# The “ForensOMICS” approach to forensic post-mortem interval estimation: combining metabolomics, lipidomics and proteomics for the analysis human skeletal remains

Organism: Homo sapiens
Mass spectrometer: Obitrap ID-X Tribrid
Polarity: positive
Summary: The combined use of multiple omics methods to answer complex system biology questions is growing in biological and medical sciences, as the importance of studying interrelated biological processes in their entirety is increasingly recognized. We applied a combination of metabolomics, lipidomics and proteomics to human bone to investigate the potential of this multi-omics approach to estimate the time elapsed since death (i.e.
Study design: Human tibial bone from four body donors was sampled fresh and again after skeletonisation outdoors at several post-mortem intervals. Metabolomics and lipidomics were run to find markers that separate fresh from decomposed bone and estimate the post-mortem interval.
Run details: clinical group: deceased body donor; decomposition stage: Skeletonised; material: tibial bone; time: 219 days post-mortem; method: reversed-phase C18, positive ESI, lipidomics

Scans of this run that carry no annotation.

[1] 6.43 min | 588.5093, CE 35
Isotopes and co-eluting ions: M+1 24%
strong (>30%): 588.5082
weak (<5%): 89.0594 119.8969 124.1121 330.2818 530.3708 570.4973

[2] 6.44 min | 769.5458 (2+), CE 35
strong (>30%): 133.0855 173.4590 177.1116
medium (5-30%): 131.0699 217.4457 221.1378 229.6514 309.1897 341.3402 353.2163 385.3675 711.1061 761.5320 769.5486 819.7814 916.5569 960.5948 1073.4369 1092.0864 1125.8209 1257.8918 1300.9351

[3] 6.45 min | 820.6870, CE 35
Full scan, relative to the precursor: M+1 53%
strong (>30%): 245.1855 503.4569 531.4512 662.5455 775.6290
medium (5-30%): 199.1801 200.1641 227.1749 358.2702 374.3782 390.3741 427.2912 548.4783 549.4615 603.5343 616.5397 634.5504 644.5361 747.6346
weak (<5%): 89.0594 133.0856 155.1174

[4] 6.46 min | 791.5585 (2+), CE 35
strong (>30%): 245.1855 504.4605 532.4548 604.5373 663.5493 776.6328
medium (5-30%): 173.4593 184.0729 199.1801 246.1889 358.2696 503.4571 531.4509 542.4905 550.4653 603.5342 645.5385 666.4824 725.5562 748.6376 793.4967 793.5864

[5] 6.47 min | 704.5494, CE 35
strong (>30%): 184.0743
medium (5-30%): 86.0967 125.0004 185.0778
weak (<5%): 89.0601 164.0939

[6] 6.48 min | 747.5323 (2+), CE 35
strong (>30%): 133.0855 173.4609
medium (5-30%): 151.6752 177.1117 183.0611 197.4174 199.1252 203.4543 221.1375 230.8342 273.1562 279.9211 353.8920 369.1918 381.8985 547.3348 617.7397 618.1284 898.7557 1125.8223 1174.6049 1212.8827

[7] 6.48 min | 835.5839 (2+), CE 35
strong (>30%): 173.4585
medium (5-30%): 151.8656 158.0665 173.4678 177.1116 180.1768 195.9150 210.7960 474.5921 657.9692 797.5225 819.5912 846.2888 1256.8473
weak (<5%): 159.3465 187.7964 190.9919

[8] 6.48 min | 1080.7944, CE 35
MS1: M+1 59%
strong (>30%): 133.0855 185.1045 443.5293 512.3788 583.4261 809.8625 946.6065 1044.4238
medium (5-30%): 125.0615 174.1442 189.9884

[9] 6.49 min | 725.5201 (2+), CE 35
strong (>30%): 133.0855 173.4589 177.1117 221.1380 542.4896 666.4829
medium (5-30%): 199.1248 251.6647 265.1652 304.2198 333.1622 341.3410 353.2175 360.6480 383.0669 448.4953 510.3426 543.4910 680.4484 828.5179 916.5655 961.5983

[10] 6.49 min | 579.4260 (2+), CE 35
strong (>30%): 133.0855 173.4547 173.4642 177.1116
medium (5-30%): 117.0909 199.1247 206.2677 221.1378 265.1636 313.3101 357.3357 401.4418 415.3322 418.3962 478.5677 562.3689 570.9138 591.3619 790.8170 832.6275 920.6865 921.6891

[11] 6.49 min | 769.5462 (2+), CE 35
strong (>30%): 133.0856 173.4599
medium (5-30%): 137.4155 163.0960 175.7186 177.1117 221.1379 341.3408 344.8507 547.6273 621.4495 761.5333 769.5458 959.7224 1129.0341

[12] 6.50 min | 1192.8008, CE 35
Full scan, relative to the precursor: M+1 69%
strong (>30%): 259.1689
medium (5-30%): 203.1063
weak (<5%): 188.0828

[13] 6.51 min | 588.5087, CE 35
strong (>30%): 588.5080
weak (<5%): 75.8838 81.9660 89.0594 95.0880 95.1337 117.8586 183.9065 224.7896 330.7592 447.1052 479.0503 479.4639

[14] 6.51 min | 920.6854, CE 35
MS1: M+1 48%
strong (>30%): 95.9515 133.0854 135.1787 146.1176 162.1933 259.9123 392.7777 449.7368 493.7512 504.2589 672.2804 803.9323 904.6729

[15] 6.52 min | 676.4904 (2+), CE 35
strong (>30%): 535.4708
medium (5-30%): 173.4598
weak (<5%): 149.1320 266.2473

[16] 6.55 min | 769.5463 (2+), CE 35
strong (>30%): 133.0856 173.4592
medium (5-30%): 177.1118 221.1373 243.1520 365.9415 417.9115 488.4094 761.5347 769.5495 1013.7507 1137.7335 1213.8850 1301.9276
weak (<5%): 175.0956 220.0820 259.0491 265.1062 499.8039 521.3811 660.6799 1072.3673

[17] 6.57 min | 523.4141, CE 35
strong (>30%): 523.4142
medium (5-30%): 83.0852 85.1009 89.0595 96.8930 97.1010 133.0853 173.1302 196.9134 343.8575

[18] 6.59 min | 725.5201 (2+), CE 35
strong (>30%): 133.0856 173.4624
medium (5-30%): 174.7523 177.1117 192.5416 216.5232 221.1379 228.9325 233.7957 327.2029 341.3416 405.7246 568.5005 625.3864 669.5154 718.0105 727.0246 727.5455 812.5001 874.5466 905.3337 1316.5828

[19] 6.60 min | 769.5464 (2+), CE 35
strong (>30%): 133.0855 173.4584 177.1117 221.1378 769.5472
medium (5-30%): 147.3542 147.3640 199.1247 243.1516 265.1635 283.1747 341.3411 353.2158 385.3669 488.4099 1004.6155 1048.6440 1049.6459 1125.8213 1168.8475 1213.8739 1257.9102

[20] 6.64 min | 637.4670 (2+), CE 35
strong (>30%): 133.0854 147.3559 173.4599 639.5936
medium (5-30%): 147.3266 147.3462 147.3660 147.3755 147.3860 149.4958 176.7288 177.1112 211.1851 270.8621 277.0808 315.2161 329.3075 347.0238 357.7288 537.6320 639.6525 682.2529

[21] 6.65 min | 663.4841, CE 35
strong (>30%): 137.0455 439.2041 495.2668 551.3289 607.3914
medium (5-30%): 327.0781 383.1415
weak (<5%): 101.1208 157.9206 160.0445 175.1224 288.2739 397.1543 409.6903 495.3015

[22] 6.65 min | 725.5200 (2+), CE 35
strong (>30%): 133.0855 173.4580 177.1117
medium (5-30%): 128.4881 132.6830 134.0888 150.8370 152.8747 173.4674 178.1150 190.8674 203.8261 221.1382 251.6640 254.0939 257.1385 341.3405 344.3053 385.3683 462.4738 482.2411 727.5405

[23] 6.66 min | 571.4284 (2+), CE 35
strong (>30%): 133.0854 147.3560 173.4612 177.1116 555.4351 573.3595
medium (5-30%): 147.3469 147.3660 147.3762 198.8873 221.1380 244.5385 283.8397 317.0418 341.3413 371.2283 373.2348 415.2576 507.1994 554.5084 768.2862 918.7849

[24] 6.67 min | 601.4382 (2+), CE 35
strong (>30%): 133.0856 173.4581 584.5953
medium (5-30%): 128.1937 159.8585 164.2191 173.4677 177.1116 205.8595 213.6138 221.1383 221.6395 236.0590 284.2025 306.9603 318.2984 336.6942 394.8308 586.4411 614.0237 819.6368 963.4751

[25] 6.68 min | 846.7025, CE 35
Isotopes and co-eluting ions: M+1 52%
strong (>30%): 245.1857 529.4722 557.4659 688.5630 773.6514 801.6454
medium (5-30%): 104.9680 106.8451 126.1134 158.1301 223.0596 321.8075 358.2704 525.5079 702.5621

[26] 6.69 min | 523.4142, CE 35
strong (>30%): 83.0854 523.4142
medium (5-30%): 70.0285 71.0139 85.1010 87.0548 89.0594 97.1009 111.1166 119.1443 133.0853 335.0213 387.0492 398.9112

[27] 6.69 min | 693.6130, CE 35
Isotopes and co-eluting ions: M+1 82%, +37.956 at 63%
strong (>30%): 184.0728 693.6130
medium (5-30%): 114.8581 116.0704 134.1142 147.8964 184.0645 231.7521 235.9922 328.0924 332.6841 352.2851 383.3312 395.8242 401.0407 411.3593 526.8497

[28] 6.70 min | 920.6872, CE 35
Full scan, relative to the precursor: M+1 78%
strong (>30%): 94.9046 95.0566 122.8300 133.0857 159.1290 162.1342 193.0482 210.9682 311.0730 326.9166 612.1583 726.5109

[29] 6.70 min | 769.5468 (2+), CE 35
strong (>30%): 133.0855 173.4597 177.1117 769.5477
medium (5-30%): 199.1245 221.1378 243.1514 309.1898 341.3410 353.2155 385.3681 397.2432 487.3282 761.0309 761.5350 799.2939 1004.6191 1048.6414 1168.8480 1212.8628 1256.8966 1257.9030

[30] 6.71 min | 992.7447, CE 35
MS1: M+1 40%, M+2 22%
strong (>30%): 133.0854 156.1417 177.1122 344.8476 352.3874 368.8121 584.7377 976.7250
medium (5-30%): 101.0726

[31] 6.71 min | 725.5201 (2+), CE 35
strong (>30%): 133.0856 173.4566 173.4667 177.1118
medium (5-30%): 178.1152 207.6645 221.1380 232.8990 251.6633 262.1557 280.0680 289.0615 306.6171 341.3417 458.6157 537.5223 718.0128 745.6826 1138.6875 1215.8695 1258.9185 1423.7150

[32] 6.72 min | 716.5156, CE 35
strong (>30%): 89.0600 184.0743 549.4915
medium (5-30%): 133.0859 170.0582 197.0810 225.9314 316.8514 663.9307

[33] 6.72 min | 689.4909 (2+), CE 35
strong (>30%): 549.4868
medium (5-30%): 133.0855 173.4573 550.4901 575.5020
weak (<5%): 173.4666 177.1117 691.5214

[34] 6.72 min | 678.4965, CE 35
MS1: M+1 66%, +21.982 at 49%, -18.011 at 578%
strong (>30%): 152.0565 678.4955
medium (5-30%): 135.0300 660.5717
weak (<5%): 80.9635 133.0858 148.0300 177.2148 198.9653 211.7823 322.2437 391.4269

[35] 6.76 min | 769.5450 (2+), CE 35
strong (>30%): 133.0855 173.4623 177.1116
medium (5-30%): 134.0893 199.1243 221.1381 222.3279 243.1503 259.3368 265.1644 306.5289 341.3416 397.2440 441.5306 631.1686 632.4881 736.2397 769.5510 961.5994 996.9572 1023.0785 1081.2621

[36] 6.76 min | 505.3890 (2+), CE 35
strong (>30%): 133.0854 173.4626
medium (5-30%): 102.0673 104.2033 104.5342 116.2963 130.7487 154.2862 164.9547 165.1959 177.1117 178.5927 187.5060 188.2349 221.1375 322.6927 362.2228 362.7246 392.8488 411.0684 522.2792 631.6792

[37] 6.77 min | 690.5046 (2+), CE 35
strong (>30%): 549.4866
weak (<5%): 133.0854 173.4576

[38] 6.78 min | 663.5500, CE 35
strong (>30%): 327.0772 383.1407 439.2027 495.2651 551.3271 607.3895 663.5505
medium (5-30%): 172.1184 232.1007 408.3209 409.3248 476.9142 605.3362

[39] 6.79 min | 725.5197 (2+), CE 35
strong (>30%): 133.0855 173.4617 177.1117
medium (5-30%): 135.7241 175.0960 199.1251 221.1380 229.6514 248.8912 251.6645 262.4727 270.8647 309.1909 317.0212 341.3414 486.6710 691.1910 725.5160 872.5421 917.5772 1037.7603 1248.9669

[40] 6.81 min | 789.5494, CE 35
strong (>30%): 89.0594 133.0855 162.0713 175.1584 186.8860 345.0455 346.6679 388.7030 656.0093 772.5848 775.8027 789.5460

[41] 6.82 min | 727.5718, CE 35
strong (>30%): 89.0601 544.5092 668.5042 727.5782
medium (5-30%): 86.0968 101.9131 117.0914 133.0864 135.9230 146.9823 156.1744 264.2686 522.5250 589.9787

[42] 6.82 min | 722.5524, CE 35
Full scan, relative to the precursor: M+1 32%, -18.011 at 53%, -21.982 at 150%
strong (>30%): 722.5586
medium (5-30%): 236.1508 581.5163
weak (<5%): 96.9317 142.8147 163.1483 170.0130 176.8440 227.2015 317.1651 352.1882 472.3663 545.4783

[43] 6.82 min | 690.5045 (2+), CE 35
strong (>30%): 549.4866
weak (<5%): 133.0854 173.4563 177.1116 575.5023 690.5131

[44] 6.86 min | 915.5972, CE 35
strong (>30%): 915.5992
medium (5-30%): 753.5475
weak (<5%): 106.9494 133.1005 162.1840 198.1233 264.1964 314.1200 398.9661 408.7003 831.2803

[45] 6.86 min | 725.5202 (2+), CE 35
strong (>30%): 133.0855 173.4566 173.4661 177.1117
medium (5-30%): 131.0700 175.0970 207.6380 221.1381 243.1508 251.6636 264.2683 265.1641 309.1909 341.3410 353.2182 385.3671 418.6942 725.5186 828.5078 1004.6132 1125.8208 1213.8639

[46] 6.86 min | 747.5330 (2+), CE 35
strong (>30%): 133.0855 173.4621 177.1118
medium (5-30%): 184.0729 190.8867 221.1377 227.3204 254.7562 274.9205 283.7299 294.5542 309.1905 333.2336 384.9327 397.2444 432.9124 443.1684 603.4957 664.9583 730.5370 1083.7617 1348.7861

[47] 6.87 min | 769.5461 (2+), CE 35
strong (>30%): 133.0854 173.4625 177.1117
medium (5-30%): 178.5637 183.4920 196.6535 221.1375 230.9615 341.3407 348.7705 385.3674 535.8710 657.6780 761.5250 769.5458 1179.5621 1305.6604 1400.3281
weak (<5%): 131.2076

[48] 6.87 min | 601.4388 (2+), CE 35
strong (>30%): 133.0854 147.3637 173.4553 173.4648
medium (5-30%): 134.0886 147.3333 147.3530 147.3732 147.3822 177.1118 220.9969 223.8591 243.6532 271.0374 277.6572 289.2776 416.0818 428.6953 574.8115 631.3339 968.4310 1043.2751

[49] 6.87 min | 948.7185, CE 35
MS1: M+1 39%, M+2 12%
strong (>30%): 133.0854 177.1119 229.1693 352.6621 932.6896
medium (5-30%): 98.9269 117.1571

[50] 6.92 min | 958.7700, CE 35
strong (>30%): 958.7687
weak (<5%): 99.0435 141.8289 161.9304 500.2625 638.6269

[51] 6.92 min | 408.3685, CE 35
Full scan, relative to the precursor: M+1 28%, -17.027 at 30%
strong (>30%): 71.0853 71.9424 86.1045 89.0593 90.9763 179.0576 195.1223 196.1259 242.2190 342.7459 364.3128 376.7976

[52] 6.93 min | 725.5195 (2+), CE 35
strong (>30%): 133.0855 173.4569 173.4664 177.1117 264.2685
medium (5-30%): 131.0701 221.0937 221.1378 221.6386 254.3122 325.7685 341.3412 522.6848 546.5199 652.5150 717.5074 718.0080 836.2253 943.5593 961.5981 1188.3628 1276.1688

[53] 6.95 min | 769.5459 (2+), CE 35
strong (>30%): 133.0854 173.4584 177.1117
medium (5-30%): 173.4678 175.0959 199.1246 217.7637 221.1381 225.4541 284.6128 341.3416 385.3672 485.9629 761.5358 769.5439 882.1459 897.7408 939.6959 1058.5695 1065.2350 1124.8328 1233.3102

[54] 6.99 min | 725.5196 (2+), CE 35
strong (>30%): 133.0856 173.4581 177.1119
medium (5-30%): 128.7621 173.4676 178.1145 221.1378 264.2680 350.9995 525.3643 1125.8199

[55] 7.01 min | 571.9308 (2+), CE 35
strong (>30%): 133.0855 173.4590
medium (5-30%): 134.0891 155.0993 158.5735 177.1117 178.1147 199.1246 280.9660 284.0581 288.9218 327.2003 349.9150 367.1824 371.2284 372.2316 373.1015 373.2340 446.5237 448.1255 555.4395 825.6891

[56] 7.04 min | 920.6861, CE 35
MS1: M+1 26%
strong (>30%): 133.0853 139.9457 141.9861 177.1118 183.7889 199.8880 225.0168 227.7473 281.8200 281.9353 284.3091 291.9255 459.7215 753.9693 916.7758

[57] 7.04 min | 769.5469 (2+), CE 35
strong (>30%): 133.0855 173.4597 177.1118
medium (5-30%): 131.0699 175.0958 184.0729 199.1249 221.1381 235.2612 265.1629 283.1750 289.1541 297.3119 309.1907 332.1543 341.3398 385.3684 761.5345 769.5425 987.6147 1328.0179 1347.9908

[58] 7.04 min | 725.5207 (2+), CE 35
strong (>30%): 133.0855 173.4579 177.1118 264.2680
medium (5-30%): 131.0700 134.0890 164.0082 165.0912 173.4670 221.1376 221.6407 335.5316 353.2182 488.3577 538.5015 546.5248 596.2845 614.7609 699.2424 708.5759 718.0082 727.0254

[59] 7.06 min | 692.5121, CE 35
strong (>30%): 152.0564 535.3337 647.4593 692.5118
medium (5-30%): 423.2080 479.2716 591.3965
weak (<5%): 95.0853 160.0750 184.0730 276.7475 307.1821 307.2893 309.2780 413.9580 416.8758 640.3146 650.5938

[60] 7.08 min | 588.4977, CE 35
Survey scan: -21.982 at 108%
strong (>30%): 588.5023
medium (5-30%): 570.4888
weak (<5%): 90.0896 95.0850 191.1796 201.1620 356.8430 381.8145 475.1122 484.2780 571.8257
